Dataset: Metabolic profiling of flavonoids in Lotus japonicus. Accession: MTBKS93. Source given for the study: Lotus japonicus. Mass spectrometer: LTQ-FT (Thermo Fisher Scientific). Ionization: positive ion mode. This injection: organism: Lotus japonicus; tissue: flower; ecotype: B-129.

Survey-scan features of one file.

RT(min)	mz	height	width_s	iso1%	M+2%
23.50	387.1641	2.3e5	10	16	-
23.56	294.2650	2.7e5	12	-	-
23.58	409.2448	5.0e5	9	19	1
23.86	271.1889	4.5e5	93	14	-
23.89	294.2649	2.4e5	8	-	-
24.06	305.1580	5.5e5	17	13	-
24.06	300.2027	4.9e5	12	12	2
24.08	328.2341	5.1e5	16	16	1
24.08	283.1761	2.2e5	17	13	-
24.28	294.2649	2.4e5	19	14	-
24.32	773.2170	3.4e5	7	36	9
24.40	294.2650	2.4e5	10	16	-
24.51	453.2981	1.1e6	18	25	2
24.51	411.2511	3.8e5	17	20	-
24.53	409.1887	3.1e6	12	24	2
24.53	817.3738	1.9e5	9	102	-
24.61	294.2653	1.8e5	8	-	-
24.75	766.2713	1.7e5	8	35	9
24.95	294.2650	2.6e5	21	17	-
25.06	294.2649	2.6e5	4	-	-
25.13	271.1889	4.9e5	58	14	1
25.14	294.2649	2.7e5	18	-	-
25.30	331.1036	1.7e5	6	15	-
25.50	323.0749	2.2e5	5	-	-
25.55	323.0750	2.3e5	7	12	-
25.55	623.1613	1.7e5	8	28	-
25.58	266.2336	2.0e5	72	-	-
25.74	294.2650	2.6e5	24	-	-
25.83	294.2650	2.6e5	8	-	-
25.95	294.2650	2.3e5	6	-	-
25.97	579.1520	8.3e5	10	33	5
25.97	271.1889	5.5e5	85	13	1
26.03	627.1585	2.3e5	8	28	4
26.11	349.1845	5.4e5	13	14	-
26.11	372.2605	3.5e5	12	17	-
26.11	327.2025	1.7e5	6	-	-
26.16	344.2290	8.5e5	13	15	-
26.16	327.2025	1.8e5	6	-	-
26.27	266.2336	1.8e5	22	-	-
26.33	389.2185	4.8e5	47	20	1
26.34	266.2336	2.0e5	18	-	-
26.42	294.2650	2.6e5	49	-	-
26.50	346.1146	1.7e5	5	-	-
26.56	627.1585	6.7e5	8	28	5
26.58	346.1146	3.0e5	12	14	2
26.59	363.1413	2.1e5	12	12	-
26.61	368.0967	1.8e5	13	14	-
26.89	266.2336	2.0e5	29	-	-
26.95	294.2650	2.7e5	8	15	-
27.08	294.2649	2.7e5	8	-	-
27.08	741.2272	2.5e5	8	34	8
27.14	271.1889	5.1e5	20	14	-
27.14	294.2649	2.8e5	7	-	-
27.26	433.1357	9.4e5	9	19	2
27.26	294.2650	2.6e5	7	-	-
27.26	455.1180	2.1e5	8	18	-
27.26	657.1697	1.8e5	7	27	7
27.34	266.2337	1.9e5	18	-	-
27.39	271.1890	4.6e5	6	-	-
27.40	346.1145	1.7e6	11	15	2
27.40	363.1413	6.0e5	11	14	2
27.40	691.2233	3.9e5	8	28	6
27.40	708.2501	2.8e5	9	25	5
27.42	597.1845	5.1e5	10	27	4
27.42	368.0967	5.1e5	12	16	-
27.42	713.2052	3.7e5	9	30	7
27.45	294.2651	3.0e5	9	16	-
27.53	266.2336	2.0e5	7	-	-
27.54	294.2650	2.7e5	7	-	-
27.54	611.1639	2.7e5	7	29	4
27.63	294.2650	2.8e5	7	-	-
27.65	271.1889	5.6e5	21	14	1
27.68	266.2336	2.2e5	7	-	-
27.71	773.2167	1.5e6	9	36	8
27.78	579.1527	1.9e5	13	30	-
27.81	294.2650	2.6e5	10	-	-
27.87	264.1450	9.1e5	6	10	1
27.88	266.2336	2.7e5	15	13	-
27.90	388.2556	5.4e5	11	16	-
27.90	286.1272	2.2e5	5	10	-
27.91	393.2111	3.3e5	12	16	-
27.91	294.2650	2.3e5	4	-	-
27.91	416.2871	1.7e5	12	18	-
28.10	294.2650	2.6e5	25	-	-
28.15	271.1889	5.3e5	19	-	-
28.24	264.1450	8.0e5	7	10	1
28.26	266.2336	2.1e5	13	14	-
28.26	286.1272	1.9e5	10	11	-
28.40	271.1889	5.4e5	21	13	-
28.40	294.2650	2.5e5	7	16	-
28.50	611.1634	1.4e6	8	29	4
28.50	266.2336	2.1e5	9	-	-
28.54	271.1890	4.4e5	5	-	-
28.58	294.2651	2.3e5	7	-	-
28.60	266.2337	2.0e5	5	3	-
28.61	380.0339	1.8e5	683	-	-
28.68	271.1889	4.2e5	5	-	-
28.68	867.2195	2.4e5	10	50	13
28.75	294.2652	3.2e5	12	14	-
28.75	266.2337	2.3e5	9	14	-
28.91	291.0875	4.3e5	7	14	-
28.92	677.2853	2.4e5	7	35	6
28.95	271.1891	6.3e5	14	15	-
28.97	294.2653	3.3e5	12	-	-
29.00	266.2338	2.6e5	15	14	-
29.01	757.2222	8.9e6	11	37	10
29.01	378.6118	4.2e5	10	34	-
29.01	378.6148	2.5e5	11	37	-
29.06	779.2069	4.2e5	26	-	-
29.06	266.2338	2.5e5	4	-	-
29.08	271.1890	6.7e5	19	-	-
29.20	521.2043	2.2e5	9	31	-
29.29	743.2071	3.3e5	9	36	9
29.29	886.2672	1.7e5	7	42	15
29.35	321.1193	2.6e5	5	-	-
29.41	717.2365	6.4e5	9	30	6
29.41	712.2813	2.7e5	9	30	5
29.43	348.1302	1.8e6	11	15	2
29.43	365.1569	1.1e6	12	13	-
29.43	370.1123	1.0e6	13	15	2
29.43	321.1194	3.2e5	6	13	-
29.45	432.2824	2.4e5	10	20	-
29.49	627.1592	2.3e5	10	30	-
29.51	387.2031	2.0e5	10	19	-
29.60	886.2660	6.1e5	8	41	12
29.60	266.2336	2.3e5	40	13	-
29.61	908.2488	2.7e5	9	39	12
29.61	294.2650	2.6e5	8	-	-
29.68	294.2650	2.6e5	6	-	-
29.79	294.2650	2.6e5	12	-	-
29.86	460.2198	2.9e5	9	20	2
29.86	465.1751	2.9e5	11	21	-
29.97	829.2444	3.0e5	7	36	11
30.08	870.3081	2.9e5	7	44	11
30.22	266.2336	2.1e5	11	-	-
30.33	353.1457	1.7e5	10	16	-
30.41	271.1889	6.0e5	73	13	-
30.41	843.2605	1.9e5	6	36	10
30.42	294.2650	2.7e5	31	14	-
30.49	810.4197	1.7e5	71	-	-
30.50	884.2876	3.4e5	8	42	11
30.50	294.2651	2.7e5	14	-	-
30.50	266.2336	2.2e5	18	14	-
30.52	263.1500	1.7e5	7	13	-
30.57	503.0824	2.8e5	7	24	-
30.58	481.0895	2.9e5	6	-	-
30.63	266.2338	2.0e5	6	15	-
30.67	481.0993	7.8e6	17	23	2
30.70	961.1945	1.5e6	17	49	15
30.76	271.1891	4.9e5	7	13	-
30.78	294.2652	2.6e5	9	-	-
30.79	983.1785	2.7e5	21	49	17
30.93	271.1890	5.8e5	8	14	-
30.93	294.2651	2.5e5	8	-	-
30.93	609.2842	2.2e5	16	32	-
30.93	595.1690	1.9e5	6	25	-
30.95	727.2119	5.9e5	6	32	7
30.97	266.2337	2.0e5	7	-	-
31.01	294.2652	2.8e5	12	-	-
31.04	962.1989	4.4e5	19	-	-
31.10	266.2337	2.1e5	8	14	-
31.12	481.0991	8.1e6	18	22	-
31.15	266.2338	2.1e5	6	-	-
31.20	961.1952	8.5e5	19	-	-
31.26	983.1784	2.2e5	12	45	-
31.28	294.2652	2.6e5	15	17	-
31.28	503.0824	2.5e5	11	-	-
31.29	271.1891	5.7e5	22	-	-
31.34	1091.2606	2.1e5	8	47	18
31.38	611.1631	2.9e6	10	29	5
31.38	266.2337	1.9e5	6	-	-
31.41	271.1890	5.7e5	6	-	-
31.41	633.1464	1.7e5	14	29	6
31.43	451.1257	1.7e5	11	20	-
31.55	266.2337	2.4e5	14	12	-
31.57	480.1707	7.1e5	9	25	4
31.58	294.2650	2.6e5	7	-	-
31.75	611.1630	5.3e6	12	30	6
31.75	305.5820	2.4e5	12	21	-
31.75	266.2337	2.2e5	14	-	-
31.77	294.2651	2.7e5	12	-	-
31.83	271.1889	6.3e5	63	-	-
31.83	633.1463	2.1e5	19	31	5
31.89	294.2650	2.4e5	8	-	-
31.94	266.2336	2.1e5	8	-	-
32.09	294.2650	2.6e5	10	15	-
32.19	294.2650	2.6e5	4	13	-
32.25	480.1706	5.6e5	11	26	4
32.25	266.2336	2.3e5	20	-	-
32.36	266.2337	2.2e5	9	14	-
32.49	487.0872	3.4e5	17	20	3
32.50	465.1044	5.3e6	11	23	1
32.50	929.2058	4.0e5	10	49	12
32.50	951.1881	3.8e5	13	43	14
32.65	266.2337	2.0e5	12	-	-
32.68	271.1890	6.4e5	28	-	-
32.72	451.0888	1.4e6	10	22	1
32.81	627.1588	3.5e5	10	28	4
32.84	266.2336	2.1e5	20	-	-
32.96	445.1363	1.9e5	9	22	-
